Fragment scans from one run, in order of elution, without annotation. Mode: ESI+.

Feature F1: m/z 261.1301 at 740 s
80.9465 (7), 90.9734 (10), 115.9640 (5), 150.1194 (9), 178.1200 (8), 189.0943 (8), 202.1528 (6), 202.9668 (7), 210.8875 (7), 218.9514 (7), 221.8692 (7), 233.8970 (9), 237.9975 (5), 261.1311 (100)

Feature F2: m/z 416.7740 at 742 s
80.9467 (100), 82.9416 (6), 183.8660 (7), 184.8879 (7), 190.8993 (11), 206.9001 (9), 242.8425 (7), 244.8388 (8), 248.9564 (6), 278.2203 (8), 330.8213 (10), 346.8000 (8), 370.8968 (7), 372.7634 (6)

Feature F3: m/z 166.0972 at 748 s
83.0591 (5), 95.0614 (5), 98.9566 (5), 124.0851 (54), 125.0872 (22), 126.1034 (7), 139.0886 (9), 148.1112 (5), 149.0623 (5), 166.0951 (100)

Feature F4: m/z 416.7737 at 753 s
80.9470 (100), 82.9431 (17), 96.9229 (13), 162.9949 (9), 180.8705 (8), 190.8941 (17), 190.9165 (10), 208.8891 (13), 226.9446 (14), 233.0063 (9), 247.9762 (8), 248.0044 (9), 281.2981 (11), 347.0397 (10)

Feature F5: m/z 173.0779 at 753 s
105.9865 (3), 130.0614 (14), 131.0753 (4), 133.9320 (10), 173.0787 (100)

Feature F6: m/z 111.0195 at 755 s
82.0573 (29), 88.0007 (64), 89.8966 (23), 93.0003 (25), 96.9913 (30), 97.0096 (100), 98.0079 (30), 106.0133 (56)

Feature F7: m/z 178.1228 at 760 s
118.0627 (11), 119.0449 (21), 135.0358 (5), 135.0948 (4), 135.9198 (10), 137.1060 (11), 161.1097 (6), 178.1253 (100)

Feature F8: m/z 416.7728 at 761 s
80.9466 (100), 90.9743 (22), 158.9611 (15), 162.9971 (14), 186.0487 (16), 190.8990 (36), 192.0236 (13), 206.8918 (17), 226.9505 (11), 278.8083 (13), 288.9374 (16), 347.2549 (20), 349.1780 (11), 414.2906 (17)

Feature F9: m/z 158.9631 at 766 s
90.9761 (100), 97.0640 (7)

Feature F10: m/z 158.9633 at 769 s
90.9775 (100), 91.8891 (4), 144.0664 (12)

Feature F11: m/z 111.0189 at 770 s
88.0052 (33), 97.0020 (44), 98.0029 (42), 102.9541 (35), 106.0153 (100), 107.0122 (36)

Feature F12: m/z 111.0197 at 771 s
97.0093 (100), 100.0106 (66), 106.0137 (53), 109.0182 (55)

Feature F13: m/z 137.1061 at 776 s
80.9460 (7), 137.1060 (100)

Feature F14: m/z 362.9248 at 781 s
80.9461 (60), 82.9325 (13), 90.9763 (43), 135.0006 (8), 158.9638 (15), 184.8877 (10), 196.8706 (12), 226.9504 (100), 229.0108 (10), 279.1863 (10), 317.0611 (10), 340.0524 (11), 361.0690 (11), 361.1664 (14)

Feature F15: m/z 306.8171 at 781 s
80.9480 (100), 82.9449 (8), 90.9746 (6), 138.9059 (10), 162.1110 (10), 170.0265 (9), 213.2382 (11), 238.9124 (10), 240.1112 (9), 241.9975 (6), 267.1228 (8), 300.9034 (8), 305.1559 (77), 305.3005 (46)

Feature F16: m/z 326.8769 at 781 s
90.9769 (98), 135.0014 (8), 158.9634 (100), 216.9194 (11), 218.9191 (9), 230.8820 (11), 243.8858 (12), 261.8916 (23), 263.8932 (11), 279.9000 (31), 281.9016 (12), 289.0808 (9), 302.9179 (12), 325.2723 (15)

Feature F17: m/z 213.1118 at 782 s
89.0572 (8), 130.0850 (5), 180.0536 (9), 185.0043 (10), 213.1148 (100)

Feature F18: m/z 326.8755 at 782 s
90.9748 (100), 98.9611 (11), 115.9597 (12), 137.0594 (10), 158.9628 (53), 190.9024 (12), 215.8885 (11), 233.9016 (18), 259.8734 (11), 280.9096 (12), 284.9160 (11), 286.9058 (9), 309.0939 (9), 325.1460 (10)

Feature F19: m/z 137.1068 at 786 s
118.9622 (6), 122.0792 (11), 137.1063 (100)

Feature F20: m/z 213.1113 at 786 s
179.1004 (8), 213.1115 (100)

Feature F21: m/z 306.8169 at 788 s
80.9463 (37), 90.9764 (10), 92.0577 (9), 140.9037 (11), 179.0872 (11), 184.8967 (9), 190.0186 (15), 198.8227 (14), 223.1185 (10), 238.9528 (11), 241.1320 (8), 305.1103 (20), 305.1606 (100), 305.3109 (18)

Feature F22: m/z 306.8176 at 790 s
80.9459 (67), 82.9439 (17), 90.9775 (11), 91.0547 (9), 138.9015 (27), 182.8867 (12), 190.9015 (12), 191.0284 (12), 217.8846 (16), 253.9641 (11), 265.0863 (10), 305.0554 (9), 305.1581 (100), 305.3014 (36)

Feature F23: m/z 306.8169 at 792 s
80.9445 (29), 90.9752 (27), 138.8990 (11), 159.9702 (10), 170.0294 (10), 172.9097 (10), 213.2383 (10), 217.1213 (9), 235.9466 (14), 251.1516 (11), 260.8929 (13), 267.1289 (11), 305.1539 (100), 305.3085 (40)

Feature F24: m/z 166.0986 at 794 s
80.9472 (33), 81.0410 (5), 82.9436 (8), 83.0597 (9), 86.0571 (9), 98.9184 (10), 124.0826 (15), 125.0879 (22), 136.0903 (9), 139.0974 (15), 147.9514 (7), 166.0970 (100)

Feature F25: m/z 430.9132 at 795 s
90.9755 (22), 101.0719 (14), 134.9953 (22), 158.9641 (35), 162.9940 (14), 170.0340 (14), 216.9181 (22), 226.9519 (100), 260.0464 (16), 294.9334 (17), 302.8461 (16), 391.0134 (18), 428.3041 (25), 429.3187 (15)

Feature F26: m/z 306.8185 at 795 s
80.9485 (19), 90.9760 (29), 91.0513 (9), 132.0541 (9), 133.0725 (11), 190.0172 (17), 213.2461 (7), 238.9022 (5), 265.0642 (7), 278.9016 (7), 304.2959 (5), 305.0960 (12), 305.1573 (100), 305.3056 (33)

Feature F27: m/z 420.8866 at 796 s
82.9420 (16), 90.9758 (31), 108.0434 (13), 158.9631 (22), 216.9226 (100), 226.9547 (51), 230.9481 (13), 315.9315 (15), 336.9215 (13), 352.8042 (20), 378.8018 (16), 383.7671 (12), 419.0922 (12), 419.2798 (30)

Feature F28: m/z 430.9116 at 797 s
82.9492 (13), 87.9755 (19), 158.9612 (44), 170.0370 (11), 178.0082 (11), 190.0177 (15), 226.9529 (100), 281.9311 (11), 318.8674 (13), 362.9261 (25), 382.8637 (11), 428.1476 (11), 428.2743 (19), 429.3210 (48)

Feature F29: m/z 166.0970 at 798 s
84.0429 (24), 84.0644 (7), 124.0840 (57), 125.0793 (11), 125.1069 (5), 126.0666 (6), 148.0840 (27), 166.0989 (100)

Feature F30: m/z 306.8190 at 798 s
80.9459 (72), 82.9417 (9), 90.9752 (20), 92.0592 (9), 107.9666 (12), 138.9044 (14), 140.8759 (8), 236.9957 (10), 238.8713 (9), 267.1722 (10), 277.1468 (10), 305.0979 (18), 305.1569 (100), 305.3045 (39)

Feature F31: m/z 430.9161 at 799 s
90.9762 (100), 119.0850 (12), 135.0159 (11), 140.0719 (12), 158.9637 (58), 184.8856 (15), 198.8654 (10), 226.9527 (89), 264.8513 (13), 342.7871 (13), 362.9269 (15), 428.3090 (31), 429.2769 (19), 429.3176 (14)

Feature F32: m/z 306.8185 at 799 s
80.9445 (22), 82.9420 (8), 90.9753 (7), 91.0567 (11), 137.9529 (15), 138.9087 (8), 190.9018 (7), 213.2360 (7), 268.1758 (10), 283.1265 (8), 305.1218 (12), 305.1571 (100), 305.2553 (9), 305.3000 (12)

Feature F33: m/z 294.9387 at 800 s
90.9759 (74), 107.0634 (18), 129.0921 (16), 158.9636 (25), 164.9265 (16), 173.1060 (15), 180.9574 (14), 199.1282 (13), 216.0538 (13), 226.9498 (100), 236.0300 (14), 237.1233 (18), 253.0468 (16), 254.9762 (14)

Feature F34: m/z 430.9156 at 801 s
135.0000 (12), 158.9655 (48), 176.9733 (8), 190.9061 (9), 226.9510 (100), 228.9479 (9), 263.0277 (10), 292.8778 (9), 296.8664 (8), 311.2901 (8), 314.9003 (9), 362.9280 (10), 366.1361 (8), 429.2824 (24)

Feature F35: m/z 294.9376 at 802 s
80.9473 (10), 90.9750 (77), 91.9835 (7), 158.9449 (18), 161.0258 (13), 168.0395 (21), 170.9843 (7), 208.8905 (15), 221.1001 (15), 226.9500 (100), 254.1008 (10), 276.9926 (7), 293.1341 (8), 293.1682 (8)

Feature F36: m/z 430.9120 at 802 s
80.9474 (19), 82.9440 (11), 90.9736 (20), 148.0448 (8), 158.9640 (10), 170.0247 (8), 200.1153 (8), 206.8872 (9), 226.9529 (100), 266.8378 (13), 267.9760 (9), 320.8652 (19), 340.7921 (8), 428.3042 (13)

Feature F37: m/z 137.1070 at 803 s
90.9936 (19), 117.9618 (18), 137.1051 (100)

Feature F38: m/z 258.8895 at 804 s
80.9528 (18), 90.9748 (100), 140.9622 (11), 152.9823 (10), 189.0828 (13), 190.0194 (41), 190.8967 (19), 190.9671 (12), 205.0205 (14), 208.9114 (8), 218.9193 (13), 228.8929 (10), 238.0036 (12), 257.1147 (9)

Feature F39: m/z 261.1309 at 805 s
90.9769 (11), 123.9400 (8), 126.9697 (6), 170.9934 (4), 176.0019 (3), 177.0934 (4), 184.8898 (6), 202.1258 (5), 204.0638 (4), 223.0905 (6), 234.8934 (4), 245.0658 (6), 259.1577 (6), 261.1309 (100)

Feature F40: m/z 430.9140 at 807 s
82.9446 (9), 90.9804 (18), 158.9641 (47), 159.0856 (8), 159.9603 (9), 216.9299 (13), 226.9487 (100), 255.0657 (8), 285.8339 (8), 298.9867 (14), 428.2632 (9), 428.3094 (13), 429.2831 (25), 429.3233 (12)

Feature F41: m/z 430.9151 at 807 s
80.9469 (16), 90.9724 (35), 158.9631 (69), 190.0172 (13), 204.0487 (12), 218.9230 (19), 220.1880 (12), 226.9516 (100), 240.9618 (9), 295.1028 (15), 297.1591 (12), 310.3122 (12), 362.9347 (16), 429.3101 (31)

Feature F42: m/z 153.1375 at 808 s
110.0714 (3), 126.8445 (4), 133.9237 (3), 153.1377 (100)

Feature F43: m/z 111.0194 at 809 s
97.0080 (100), 98.0073 (12), 98.9691 (9), 109.0167 (21)

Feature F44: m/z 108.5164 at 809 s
107.9694 (43), 108.0548 (36), 108.0803 (100)

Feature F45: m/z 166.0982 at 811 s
107.0573 (8), 122.0666 (5), 123.0850 (5), 124.0871 (40), 125.0810 (42), 148.0813 (18), 166.0976 (100)

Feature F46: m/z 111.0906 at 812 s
97.0147 (15), 106.0124 (11), 111.0919 (100)

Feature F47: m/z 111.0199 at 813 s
89.0006 (96), 105.9885 (100), 106.0270 (57), 106.1019 (74)

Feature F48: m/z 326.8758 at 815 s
90.9757 (100), 125.0285 (8), 158.9339 (9), 158.9630 (72), 159.9671 (16), 216.9181 (21), 233.8952 (8), 243.8813 (10), 260.9458 (9), 261.8950 (13), 263.8926 (9), 279.9011 (23), 280.9070 (10), 284.9149 (8)

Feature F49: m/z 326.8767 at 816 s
90.9764 (100), 135.0001 (4), 158.9641 (73), 160.0266 (5), 190.9037 (7), 216.8912 (7), 233.8968 (12), 235.9023 (5), 257.1221 (5), 261.8938 (17), 271.0945 (6), 279.9016 (11), 281.9015 (11), 286.9002 (10)

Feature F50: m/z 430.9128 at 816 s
90.9764 (35), 158.9629 (28), 204.9875 (9), 213.0974 (8), 218.9173 (10), 226.9504 (100), 260.9278 (9), 263.0435 (9), 294.9512 (12), 320.8599 (9), 362.9181 (13), 428.2710 (8), 429.0219 (12), 429.3191 (17)

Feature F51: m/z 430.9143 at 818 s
80.9469 (18), 90.9770 (32), 132.9448 (9), 158.9616 (45), 161.0119 (9), 184.8865 (13), 226.9504 (100), 253.8841 (8), 268.9691 (10), 304.8795 (9), 309.2614 (9), 362.9248 (29), 429.2372 (14), 429.3117 (15)

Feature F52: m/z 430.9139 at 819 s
80.9477 (19), 90.9768 (34), 134.9979 (14), 158.9662 (27), 184.8855 (15), 185.0272 (10), 216.9321 (10), 226.9501 (100), 227.9489 (16), 293.1407 (10), 294.9344 (15), 314.8726 (14), 362.9457 (11), 429.3287 (20)

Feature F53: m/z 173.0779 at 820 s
146.0995 (8), 173.0784 (100)

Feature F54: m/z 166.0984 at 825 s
80.9460 (8), 83.0577 (7), 84.0404 (6), 97.0749 (7), 107.0606 (6), 109.0664 (6), 124.0882 (47), 125.0914 (8), 134.1050 (12), 148.0580 (8), 166.0964 (100)

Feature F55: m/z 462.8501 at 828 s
80.9477 (10), 90.9766 (44), 119.8460 (15), 158.9654 (19), 206.8928 (10), 212.9687 (16), 226.9498 (100), 257.0412 (12), 276.8964 (14), 338.8737 (10), 382.9709 (12), 392.9266 (15), 416.8451 (11), 461.2189 (10)

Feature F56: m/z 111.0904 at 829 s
88.0004 (14), 97.0126 (70), 106.0154 (13), 111.0876 (100)

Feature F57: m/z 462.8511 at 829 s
80.9492 (14), 82.9475 (10), 90.9761 (63), 135.0038 (16), 158.9623 (39), 224.0678 (10), 226.9503 (100), 256.9578 (10), 270.9806 (14), 326.0062 (11), 327.8878 (13), 392.9591 (11), 396.9219 (11), 460.3036 (9)

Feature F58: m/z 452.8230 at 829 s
80.9486 (22), 90.9755 (33), 104.0064 (7), 135.0010 (13), 158.9627 (22), 162.9950 (8), 174.9110 (9), 216.8854 (10), 216.9239 (100), 218.9191 (14), 226.9517 (24), 268.9575 (10), 314.9987 (9), 353.8051 (8)

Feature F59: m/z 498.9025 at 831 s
80.9477 (16), 90.9773 (20), 158.9639 (26), 169.0408 (11), 216.9297 (10), 226.9535 (100), 234.8933 (10), 248.9934 (10), 251.1951 (10), 292.1315 (10), 294.9016 (11), 294.9434 (10), 362.9221 (19), 497.3490 (10)

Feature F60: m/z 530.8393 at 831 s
80.9479 (15), 90.9764 (29), 158.9619 (30), 162.9946 (11), 190.0213 (10), 226.9526 (100), 236.0784 (13), 238.9068 (10), 267.0672 (11), 294.9345 (11), 349.1117 (12), 396.1726 (11), 404.9250 (14), 528.4579 (11)

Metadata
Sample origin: Mus musculus
MS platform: Bruker impact HD (Q-TOF)
Study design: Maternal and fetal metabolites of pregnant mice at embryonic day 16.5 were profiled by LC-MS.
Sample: time: embryonic day 16.5
Dataset: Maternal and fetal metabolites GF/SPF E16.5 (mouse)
